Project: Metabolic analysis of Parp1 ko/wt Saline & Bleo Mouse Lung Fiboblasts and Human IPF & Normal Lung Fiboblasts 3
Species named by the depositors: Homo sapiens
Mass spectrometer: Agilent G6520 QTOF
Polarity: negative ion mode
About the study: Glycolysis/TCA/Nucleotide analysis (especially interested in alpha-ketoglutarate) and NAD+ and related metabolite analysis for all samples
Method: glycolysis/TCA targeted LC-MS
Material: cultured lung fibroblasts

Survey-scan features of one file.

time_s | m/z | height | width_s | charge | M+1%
1443 | 336.897 | 1.4e3 | 102 | - | -
1444 | 780.026 | 1.7e3 | 306 | - | -
1446 | 330.917 | 1.6e3 | 115 | - | -
1446 | 156.944 | 1.3e3 | 60 | - | -
1446 | 157.122 | 1.2e3 | 87 | - | -
1450 | 959.990 | 2.5e3 | 13 | - | -
1453 | 197.040 | 1.4e3 | 17 | - | -
1454 | 807.989 | 1.5e3 | 114 | - | -
1464 | 116.972 | 1.1e3 | 36 | - | -
1465 | 807.984 | 1.2e3 | 15 | - | -
1466 | 193.052 | 1.1e3 | 28 | - | -
1468 | 288.908 | 1.9e3 | 123 | - | -
1470 | 292.890 | 1.7e3 | 85 | - | -
1476 | 984.007 | 1.4e3 | 49 | - | -
1476 | 193.051 | 1.1e3 | 7 | - | -
1481 | 174.954 | 2.4e3 | 25 | - | -
1495 | 193.054 | 1.2e3 | 22 | - | -
1497 | 193.052 | 1.1e3 | 37 | - | -
1499 | 256.237 | 1.2e3 | 46 | - | -
1502 | 285.100 | 1.5e3 | 23 | - | -
1506 | 208.068 | 1.1e3 | 9 | - | -
1509 | 248.969 | 1.2e3 | 11 | - | -
1513 | 248.971 | 1.3e3 | 50 | - | -
1524 | 959.981 | 1.8e3 | 26 | - | -
1525 | 156.947 | 1.2e3 | 25 | - | -
1527 | 197.039 | 1.1e3 | 81 | - | -
1542 | 285.098 | 1.7e3 | 26 | - | -
1542 | 984.002 | 1.2e3 | 26 | - | -
1543 | 330.918 | 1.3e3 | 53 | 1 | 34
1546 | 116.970 | 1.1e3 | 11 | - | -
1551 | 193.054 | 1.3e3 | 44 | - | -
1560 | 336.898 | 1.1e3 | 37 | - | -
1561 | 285.101 | 1.4e3 | 6 | - | -
1568 | 248.969 | 1.1e3 | 10 | - | -
1572 | 156.945 | 1.4e3 | 54 | - | -
1572 | 233.924 | 1.3e3 | 164 | - | -
1573 | 312.906 | 1.2e3 | 42 | - | -
1576 | 208.069 | 1.2e3 | 22 | - | -
1578 | 217.001 | 2.9e3 | 12 | - | -
1579 | 330.917 | 1.4e3 | 38 | - | -
1586 | 119.135 | 1.2e3 | 5 | - | -
1587 | 209.933 | 1.4e3 | 63 | - | -
1589 | 285.100 | 1.8e3 | 14 | - | -
1596 | 288.907 | 1.4e3 | 12 | - | -
1597 | 172.957 | 2.5e4 | 391 | - | -
1598 | 173.957 | 2.9e3 | 316 | - | -
1598 | 197.807 | 1.2e3 | 38 | - | -
1599 | 136.935 | 3.0e3 | 284 | - | -
1599 | 174.955 | 2.7e3 | 389 | - | -
1599 | 234.921 | 1.4e3 | 159 | - | -
1599 | 128.034 | 1.2e3 | 37 | - | -
1602 | 154.946 | 1.2e4 | 349 | - | -
1602 | 232.924 | 6.5e3 | 470 | - | -
1603 | 288.910 | 1.5e3 | 25 | - | -
1604 | 984.005 | 1.1e3 | 29 | - | -
1605 | 292.890 | 2.0e3 | 94 | - | -
1606 | 343.073 | 1.9e3 | 16 | - | -
1606 | 156.945 | 1.3e3 | 47 | - | -
1607 | 155.946 | 1.6e3 | 243 | - | -
1608 | 470.255 | 1.2e3 | 67 | - | -
1616 | 1031.014 | 1.1e3 | 207 | - | -
1617 | 1042.039 | 1.6e3 | 51 | - | -
1617 | 959.983 | 1.3e3 | 60 | - | -
1617 | 116.971 | 1.1e3 | 23 | - | -
1618 | 257.818 | 1.3e3 | 73 | - | -
1620 | 489.280 | 1.1e3 | 31 | - | -
1622 | 255.821 | 1.5e3 | 71 | - | -
1623 | 487.283 | 2.0e3 | 53 | - | -
1625 | 281.248 | 1.4e3 | 10 | - | -
1627 | 253.216 | 2.4e3 | 27 | - | -
1629 | 241.216 | 4.7e3 | 84 | 1 | 24
1629 | 281.247 | 1.4e3 | 20 | - | -
1630 | 311.168 | 5.8e3 | 33 | 1 | 18
1630 | 265.147 | 2.0e3 | 59 | - | -
1630 | 297.152 | 1.9e3 | 18 | 1 | 25
1631 | 1042.048 | 1.1e3 | 8 | - | -
1631 | 174.987 | 1.1e3 | 24 | - | -
1632 | 293.177 | 1.8e3 | 73 | - | -
1632 | 279.164 | 1.2e3 | 17 | - | -
1633 | 235.180 | 2.7e3 | 93 | - | -
1633 | 312.170 | 1.2e3 | 19 | - | -
1634 | 256.236 | 3.9e3 | 247 | - | -
1636 | 984.004 | 1.3e3 | 23 | - | -
1638 | 171.102 | 1.3e3 | 52 | - | -
1647 | 208.072 | 1.4e3 | 75 | - | -
1655 | 263.054 | 1.3e3 | 14 | - | -
1658 | 248.046 | 1.2e3 | 17 | - | -
1662 | 1176.234 | 1.6e3 | 29 | 1 | 45
1662 | 253.213 | 1.4e3 | 9 | - | -
1662 | 208.069 | 1.3e3 | 13 | - | -
1664 | 255.823 | 1.1e3 | 40 | - | -
1666 | 171.140 | 1.3e3 | 9 | - | -
1675 | 284.266 | 1.2e3 | 80 | - | -
1677 | 136.933 | 1.5e3 | 18 | - | -
1678 | 171.136 | 1.3e3 | 20 | - | -
1679 | 345.087 | 1.1e3 | 43 | - | -
1681 | 235.183 | 1.9e3 | 26 | - | -
1681 | 263.053 | 1.2e3 | 22 | - | -
1682 | 253.218 | 1.2e3 | 6 | - | -
1683 | 248.045 | 1.4e3 | 22 | - | -
